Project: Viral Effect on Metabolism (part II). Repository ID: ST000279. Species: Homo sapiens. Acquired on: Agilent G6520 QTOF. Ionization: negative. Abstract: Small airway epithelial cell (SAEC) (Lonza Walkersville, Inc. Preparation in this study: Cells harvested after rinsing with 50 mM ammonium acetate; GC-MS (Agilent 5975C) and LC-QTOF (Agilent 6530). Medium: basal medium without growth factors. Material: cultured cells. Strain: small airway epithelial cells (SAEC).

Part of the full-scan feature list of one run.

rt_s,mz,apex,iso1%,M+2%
942,587.030,2.1e4,20,7
942,603.003,6.6e3,25,17
949,425.081,1.6e4,19,12
956,323.029,8.5e3,15,-
957,346.056,7.9e4,14,3
957,368.038,1.2e4,17,-
964,165.021,9.7e5,8,1
964,121.031,7.8e5,7,1
964,187.002,1.9e4,9,-
965,77.041,4.8e4,7,-
965,353.028,6.0e3,-,-
988,174.951,1.7e4,6,-
997,611.145,4.6e4,27,15
997,305.070,6.6e3,27,-
998,633.127,1.6e4,27,16
1009,362.052,1.1e4,13,-
1018,194.941,9.2e3,-,-
1024,247.059,1.0e4,-,-
1039,116.027,9.0e3,-,-
1040,197.041,7.9e4,-,-
1040,191.022,4.8e4,8,-
1046,174.959,6.0e3,-,-
1049,433.296,3.3e4,-,-
1050,275.019,9.1e3,-,-
1052,434.298,9.5e3,-,-
1060,473.281,6.7e3,-,-
1065,579.026,3.1e4,19,6
1065,601.008,8.0e3,21,-
1078,407.281,1.9e4,-,-
1081,402.012,7.0e3,-,-
1091,196.996,5.7e3,-,-
1093,297.203,6.8e3,-,-
1099,402.995,1.4e4,13,-
1105,426.023,1.4e5,14,3
1105,448.004,2.2e4,16,-
1105,441.041,1.4e4,-,-
1105,463.977,7.2e3,18,-
1126,275.222,5.6e4,-,-
1126,359.203,6.0e3,-,-
1128,318.263,9.1e3,-,-
